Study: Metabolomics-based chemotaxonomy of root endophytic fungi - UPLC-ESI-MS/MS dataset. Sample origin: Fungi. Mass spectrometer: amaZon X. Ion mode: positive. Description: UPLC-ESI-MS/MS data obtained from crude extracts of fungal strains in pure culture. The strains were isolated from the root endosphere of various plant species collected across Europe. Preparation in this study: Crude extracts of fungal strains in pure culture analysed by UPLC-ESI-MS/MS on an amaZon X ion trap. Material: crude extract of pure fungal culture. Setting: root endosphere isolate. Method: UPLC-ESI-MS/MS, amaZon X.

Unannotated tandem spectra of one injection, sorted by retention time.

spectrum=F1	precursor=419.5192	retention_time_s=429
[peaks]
173.955   6%,
266.958   13%,
278.897   10%,
291.053   11%,
318.037   5%,
318.947   6%,
345.960   8%,
346.994   100%,
347.917   28%,
348.983   12%,
375.772   11%,
400.993   8%,
402.988   39%
//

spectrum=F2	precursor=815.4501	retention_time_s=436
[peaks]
317.022   22%,
358.905   19%,
384.897   18%,
386.991   39%,
387.136   19%,
388.959   19%,
400.772   18%,
403.090   31%,
412.772   21%,
417.069   73%,
418.991   59%,
421.022   100%,
423.960   17%,
435.016   35%,
435.955   40%,
436.998   28%,
440.029   41%,
451.067   30%,
485.980   39%,
488.078   31%,
489.585   19%,
500.334   24%,
517.022   31%,
548.085   17%,
753.338   28%,
756.792   18%,
778.202   21%,
780.205   31%,
795.323   25%,
796.275   28%,
797.196   49%,
797.556   48%,
798.352   35%,
799.147   23%,
812.116   29%,
815.459   28%
//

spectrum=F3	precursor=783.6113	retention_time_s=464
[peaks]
368.918   5%,
401.129   5%,
403.013   100%,
404.010   13%,
405.011   12%,
534.029   9%,
634.189   6%,
646.139   11%,
747.365   4%,
764.249   8%,
764.960   4%,
765.239   7%,
766.270   6%
//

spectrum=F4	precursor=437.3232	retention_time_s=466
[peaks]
258.957   6%,
302.930   100%,
303.959   12%,
376.928   4%,
392.928   17%
//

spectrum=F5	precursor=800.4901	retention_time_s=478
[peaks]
240.037   7%,
259.147   6%,
269.897   5%,
315.038   7%,
318.147   7%,
365.053   6%,
367.928   7%,
368.151   6%,
385.241   6%,
386.076   100%,
387.159   9%,
389.020   8%,
391.053   11%,
398.928   10%,
402.993   68%,
404.004   26%,
405.104   5%,
414.991   9%,
417.961   9%,
418.888   6%,
419.093   6%,
421.113   16%,
422.991   8%,
435.273   5%,
436.968   21%,
437.890   6%,
486.959   9%,
488.010   6%,
631.872   6%,
682.130   8%,
700.038   6%,
700.394   6%,
737.106   7%,
769.147   6%,
781.381   12%,
782.385   9%
//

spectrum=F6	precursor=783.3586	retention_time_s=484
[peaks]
401.029   20%,
403.030   100%,
404.017   22%
//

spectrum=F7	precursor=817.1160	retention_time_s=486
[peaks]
401.047   21%,
401.994   5%,
403.003   86%,
404.006   15%,
405.081   7%,
418.983   10%,
431.094   4%,
432.990   8%,
434.021   9%,
434.993   7%,
436.966   100%,
437.976   22%,
798.329   8%
//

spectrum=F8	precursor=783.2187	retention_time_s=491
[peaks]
224.901   37%,
230.834   23%,
350.055   29%,
350.983   76%,
366.999   92%,
368.028   64%,
368.897   100%,
386.918   27%,
401.040   43%,
403.014   38%,
418.185   30%,
418.981   28%,
436.960   51%,
468.888   69%,
470.963   74%,
471.982   53%,
510.962   25%,
544.805   27%,
565.053   27%,
628.005   25%,
628.216   22%,
629.219   30%,
646.025   31%,
647.138   71%,
648.227   59%,
648.931   33%,
649.173   49%,
681.200   49%,
737.305   22%,
739.393   58%,
745.284   45%,
747.355   25%,
764.328   25%,
764.742   28%,
765.141   37%,
765.420   30%
//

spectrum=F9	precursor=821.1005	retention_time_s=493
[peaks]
403.066   7%,
403.989   5%,
405.023   28%,
406.017   8%,
407.037   23%,
436.966   100%,
437.933   25%,
439.082   5%
//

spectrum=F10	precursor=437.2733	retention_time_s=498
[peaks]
246.833   6%,
258.881   9%,
272.897   15%,
296.272   24%,
303.005   100%,
310.957   4%,
374.210   31%,
407.866   27%,
418.897   22%,
419.834   11%
//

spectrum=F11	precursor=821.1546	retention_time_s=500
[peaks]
292.959   6%,
393.045   5%,
403.022   8%,
405.038   88%,
406.075   39%,
407.042   71%,
408.166   10%,
409.074   4%,
410.230   5%,
418.984   35%,
420.108   5%,
420.969   9%,
421.920   7%,
422.118   6%,
423.027   67%,
423.974   25%,
425.003   23%,
433.024   6%,
434.980   10%,
435.984   6%,
436.955   100%,
438.002   39%,
438.982   7%,
441.066   5%,
458.366   5%,
714.366   4%,
747.024   5%,
769.366   5%,
773.281   7%,
774.522   4%,
785.335   4%,
786.262   6%,
801.292   15%,
802.216   14%,
803.258   18%,
804.505   11%
//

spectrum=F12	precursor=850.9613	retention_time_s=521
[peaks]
394.991   21%,
403.008   18%,
405.094   15%,
406.209   11%,
407.033   21%,
409.039   27%,
410.018   10%,
417.977   10%,
420.025   9%,
421.022   10%,
423.178   10%,
425.928   10%,
434.946   10%,
436.949   100%,
437.994   11%,
448.963   19%,
463.087   12%,
465.083   28%,
465.925   21%,
466.157   14%,
468.175   12%,
483.717   13%,
522.835   14%,
544.165   17%,
769.336   18%,
772.218   16%,
789.235   9%,
800.522   11%,
803.557   10%,
806.335   18%,
814.678   10%,
817.359   15%,
831.391   41%,
832.111   14%,
833.304   11%,
834.301   10%
//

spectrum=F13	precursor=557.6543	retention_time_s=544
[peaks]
193.109   9%,
213.062   6%,
220.959   5%,
257.196   8%,
279.055   13%,
281.102   6%,
291.050   7%,
307.086   8%,
311.094   6%,
315.068   5%,
327.065   7%,
329.054   7%,
345.109   6%,
355.225   6%,
395.166   9%,
397.132   10%,
411.048   5%,
415.200   9%,
420.072   5%,
423.177   6%,
433.107   6%,
438.146   8%,
445.097   7%,
446.328   10%,
451.100   9%,
473.147   6%,
474.438   6%,
487.197   13%,
503.163   17%,
511.522   7%,
521.321   100%,
522.242   27%,
522.415   13%,
539.322   97%,
540.369   25%,
540.959   23%
//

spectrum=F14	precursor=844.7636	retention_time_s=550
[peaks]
417.053   51%,
418.074   11%,
450.086   100%,
451.078   21%,
765.452   4%,
826.432   8%
//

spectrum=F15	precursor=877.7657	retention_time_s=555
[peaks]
339.147   10%,
392.241   9%,
392.866   8%,
413.091   9%,
416.953   33%,
419.212   9%,
430.119   9%,
448.887   24%,
450.088   100%,
450.922   16%,
451.131   13%,
453.116   13%,
456.900   31%,
463.156   19%,
464.084   17%,
478.053   9%,
483.136   42%,
484.197   11%,
581.171   17%,
638.241   14%,
687.355   8%,
726.428   8%,
729.151   14%,
732.214   12%,
762.400   14%,
778.391   9%,
798.178   10%,
800.297   10%,
801.491   10%,
829.241   14%,
831.116   9%,
841.293   18%,
844.520   43%,
858.399   23%,
859.198   8%,
859.470   9%
//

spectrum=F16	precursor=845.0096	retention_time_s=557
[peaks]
417.036   100%,
418.031   26%,
419.066   5%,
421.032   5%,
441.011   7%,
448.971   8%,
450.144   40%,
451.072   14%,
551.158   5%,
719.373   5%,
806.516   4%,
825.411   9%,
826.425   5%,
827.423   7%
//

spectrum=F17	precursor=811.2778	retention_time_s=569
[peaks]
225.865   25%,
296.991   36%,
357.024   24%,
362.803   32%,
395.085   30%,
407.060   92%,
417.042   83%,
418.960   38%,
425.985   42%,
446.024   30%,
492.147   48%,
516.991   31%,
629.283   56%,
648.241   24%,
653.367   33%,
659.058   25%,
684.117   28%,
693.420   34%,
695.366   29%,
697.397   60%,
701.345   29%,
709.405   37%,
730.605   46%,
736.366   37%,
757.334   30%,
763.397   35%,
774.294   23%,
775.287   31%,
776.472   55%,
787.929   51%,
791.336   27%,
792.231   81%,
792.548   55%,
793.407   100%,
794.471   47%,
795.464   26%
//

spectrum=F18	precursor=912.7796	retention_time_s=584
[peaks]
438.973   4%,
440.007   5%,
441.037   5%,
452.091   9%,
465.065   6%,
466.073   7%,
468.065   19%,
481.094   14%,
482.111   19%,
483.073   50%,
484.049   100%,
485.054   26%,
771.447   6%,
867.524   15%,
868.576   9%,
869.503   8%
//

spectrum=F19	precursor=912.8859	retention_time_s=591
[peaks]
281.959   17%,
338.959   18%,
452.062   100%,
466.022   22%,
466.988   27%,
467.414   34%,
468.148   29%,
482.195   57%,
482.961   20%,
495.397   19%,
512.967   26%,
562.084   20%,
571.232   26%,
579.281   28%,
582.215   18%,
753.303   21%,
772.679   17%,
811.200   22%,
812.428   19%,
813.522   23%,
820.309   20%,
830.320   22%,
831.288   34%,
848.340   22%,
850.471   20%,
852.362   17%,
855.469   26%,
866.960   21%,
867.309   30%,
877.441   18%,
893.268   46%,
893.581   21%,
895.349   20%,
896.633   27%,
897.647   22%,
911.303   17%
//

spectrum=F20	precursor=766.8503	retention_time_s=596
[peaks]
282.858   5%,
291.002   17%,
308.781   5%,
334.983   8%,
352.980   8%,
421.885   4%,
425.167   5%,
623.253   8%,
661.404   10%,
705.340   6%,
747.743   4%,
748.281   8%,
749.366   100%,
750.278   29%,
750.442   12%,
751.399   14%
//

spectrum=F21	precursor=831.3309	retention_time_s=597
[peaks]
325.817   12%,
379.105   14%,
381.156   13%,
405.038   12%,
407.040   27%,
410.969   12%,
413.140   9%,
418.812   10%,
426.126   8%,
427.068   15%,
428.106   12%,
438.978   15%,
441.002   15%,
444.993   16%,
447.110   85%,
448.008   54%,
450.056   9%,
452.077   15%,
712.375   9%,
730.538   11%,
748.354   14%,
749.067   10%,
749.368   83%,
750.375   20%,
768.631   13%,
793.405   26%,
794.365   20%,
795.497   9%,
800.343   10%,
811.168   22%,
811.459   35%,
812.477   100%,
812.938   9%,
813.389   55%,
814.365   20%,
829.446   33%
//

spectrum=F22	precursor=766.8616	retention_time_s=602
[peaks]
222.888   13%,
255.834   9%,
264.835   11%,
288.960   14%,
303.084   10%,
381.118   12%,
383.053   20%,
384.898   18%,
385.120   10%,
386.885   13%,
387.139   16%,
402.911   15%,
407.073   15%,
430.991   10%,
472.178   12%,
483.105   11%,
539.897   11%,
571.127   11%,
579.301   13%,
639.366   11%,
642.209   16%,
661.308   10%,
686.383   12%,
696.503   14%,
707.376   10%,
716.086   15%,
720.283   12%,
725.334   18%,
729.209   21%,
737.491   11%,
748.339   20%,
749.002   25%,
749.358   100%,
749.559   12%,
750.458   48%,
764.712   18%
//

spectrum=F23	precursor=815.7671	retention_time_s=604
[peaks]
407.075   8%,
409.072   32%,
410.053   16%,
411.004   5%,
413.078   100%,
414.075   23%,
424.086   5%,
425.049   35%,
426.107   13%,
427.834   5%,
428.178   25%,
429.115   8%,
430.108   19%,
431.048   11%,
432.073   8%,
439.772   5%,
444.114   10%,
448.027   6%,
476.052   5%,
476.837   18%,
477.038   7%,
477.886   8%,
551.177   6%,
568.148   5%,
601.147   5%,
644.209   5%,
725.408   6%,
729.433   7%,
730.391   7%,
770.297   6%,
773.622   6%,
796.371   8%,
796.617   19%,
797.432   19%,
797.790   6%,
798.501   8%
//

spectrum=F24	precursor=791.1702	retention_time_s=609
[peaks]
405.080   25%,
406.088   6%,
407.034   100%,
408.027   18%,
409.044   17%
//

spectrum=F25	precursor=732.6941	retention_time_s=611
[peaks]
281.803   43%,
290.053   20%,
323.053   20%,
346.028   57%,
348.068   27%,
350.181   23%,
369.054   26%,
386.911   38%,
397.023   24%,
409.087   50%,
410.959   19%,
415.022   18%,
417.962   50%,
419.158   22%,
435.928   21%,
443.178   33%,
471.053   55%,
505.148   34%,
542.147   25%,
547.205   100%,
548.188   19%,
573.223   39%,
575.396   19%,
613.366   27%,
622.761   35%,
649.553   22%,
662.460   20%,
676.334   39%,
677.344   24%,
695.372   81%,
696.280   25%,
696.470   44%,
713.400   76%,
714.409   70%,
715.468   26%,
716.418   65%
//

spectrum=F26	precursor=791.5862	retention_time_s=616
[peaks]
346.897   9%,
385.930   6%,
387.088   15%,
388.004   20%,
389.002   10%,
404.049   6%,
405.004   28%,
406.000   10%,
407.037   100%,
408.028   22%,
409.076   29%,
410.091   12%,
414.987   6%,
419.871   9%,
424.939   7%,
426.056   7%,
427.039   91%,
428.116   29%,
431.115   6%,
446.335   5%,
546.120   11%,
656.372   7%,
663.960   6%,
675.334   15%,
692.245   16%,
694.236   6%,
695.241   6%,
709.223   6%,
710.352   29%,
711.386   11%,
712.355   37%,
713.363   13%,
728.434   14%,
772.505   11%,
773.409   13%,
774.423   18%
//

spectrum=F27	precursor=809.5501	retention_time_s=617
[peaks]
284.959   9%,
309.048   6%,
320.147   5%,
331.899   5%,
351.178   5%,
389.073   8%,
403.106   7%,
407.079   31%,
407.993   18%,
409.031   10%,
423.022   18%,
424.020   8%,
425.058   100%,
426.103   11%,
427.212   7%,
428.028   9%,
447.162   10%,
448.104   7%,
555.073   9%,
556.022   10%,
582.065   6%,
619.178   7%,
689.429   5%,
712.368   5%,
713.442   7%,
728.178   5%,
730.087   11%,
731.344   7%,
746.180   5%,
773.334   5%,
775.305   8%,
776.261   6%,
790.460   25%,
791.594   23%,
792.377   20%,
793.455   16%
//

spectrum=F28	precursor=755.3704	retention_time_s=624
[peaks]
385.057   7%,
387.027   100%,
388.015   21%,
391.080   85%,
392.065   15%
//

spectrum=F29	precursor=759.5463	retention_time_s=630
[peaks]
387.066   5%,
389.060   66%,
390.064   100%,
391.060   72%,
392.108   50%,
393.056   8%,
740.440   6%
//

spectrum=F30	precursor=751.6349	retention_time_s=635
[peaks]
387.030   100%,
388.020   15%,
389.043   39%,
552.350   4%,
569.216   6%,
570.229   4%,
733.459   7%,
734.396   5%
//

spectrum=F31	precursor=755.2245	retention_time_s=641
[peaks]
387.012   21%,
388.045   5%,
389.028   100%,
390.023   23%,
753.510   21%
//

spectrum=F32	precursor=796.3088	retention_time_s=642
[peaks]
341.928   6%,
387.065   11%,
389.059   19%,
394.898   5%,
407.058   33%,
408.124   30%,
409.054   100%,
410.068   15%,
411.065   14%,
413.065   58%,
428.883   9%,
429.824   12%,
430.129   41%,
430.916   8%,
431.168   6%,
432.091   6%,
449.835   8%,
452.928   7%,
495.328   7%,
553.991   7%,
600.054   6%,
601.289   8%,
613.046   8%,
614.284   7%,
615.136   8%,
638.151   8%,
654.242   5%,
712.616   5%,
749.178   5%,
750.494   7%,
758.438   7%,
759.353   9%,
760.524   6%,
777.388   22%,
778.303   6%,
779.293   15%
//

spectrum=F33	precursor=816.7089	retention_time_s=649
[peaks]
407.088   5%,
409.037   13%,
430.063   100%,
431.052   24%,
432.065   13%
//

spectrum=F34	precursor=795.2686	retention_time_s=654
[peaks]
405.040   6%,
407.054   99%,
408.036   17%,
409.076   46%,
410.153   5%,
411.071   100%,
412.075   21%,
778.508   8%
//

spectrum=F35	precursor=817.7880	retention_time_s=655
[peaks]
402.023   11%,
402.994   18%,
405.113   11%,
409.084   9%,
410.112   9%,
411.251   9%,
422.043   23%,
426.996   26%,
428.011   24%,
429.013   21%,
430.131   100%,
431.045   10%,
432.060   98%,
442.938   13%,
444.971   12%,
446.118   23%,
449.010   13%,
524.053   19%,
531.369   10%,
572.303   13%,
610.179   14%,
630.117   11%,
645.394   15%,
654.869   13%,
718.179   8%,
747.287   14%,
755.460   15%,
765.365   12%,
772.515   11%,
780.424   15%,
780.702   17%,
798.481   27%,
798.782   22%,
799.434   26%,
800.465   31%,
801.577   14%
//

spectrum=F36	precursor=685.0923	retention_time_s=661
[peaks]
561.296   5%,
648.559   10%,
649.593   5%,
666.604   100%,
667.640   47%,
668.678   15%
//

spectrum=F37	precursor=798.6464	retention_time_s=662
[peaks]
253.960   5%,
384.835   4%,
389.027   20%,
407.076   9%,
408.060   6%,
409.103   46%,
410.110   24%,
411.081   100%,
412.068   5%,
412.984   4%,
431.087   11%,
432.103   18%,
433.143   9%,
615.214   4%,
619.268   5%,
662.743   5%,
663.035   6%,
717.272   5%,
734.491   4%,
746.459   5%,
753.323   5%,
754.710   5%,
756.438   10%,
762.256   6%,
779.421   14%,
780.292   4%,
781.464   17%,
782.348   4%
//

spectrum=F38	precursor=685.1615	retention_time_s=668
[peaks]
561.314   10%,
605.345   20%,
606.250   4%,
648.546   8%,
649.552   5%,
666.634   100%,
667.587   54%,
668.593   13%
//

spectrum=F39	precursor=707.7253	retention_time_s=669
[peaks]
587.306   100%,
588.321   34%,
589.356   13%
//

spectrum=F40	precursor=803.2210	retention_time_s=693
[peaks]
376.085   4%,
391.074   50%,
392.039   13%,
412.897   5%,
419.058   8%,
432.884   5%,
434.101   100%,
435.026   19%,
456.928   7%,
466.522   10%,
508.241   6%,
521.178   6%,
522.209   4%,
577.272   4%,
585.400   5%,
666.303   4%,
717.974   6%,
720.245   9%,
739.466   4%,
768.391   11%,
783.679   5%,
784.486   12%,
786.366   4%,
801.446   7%
//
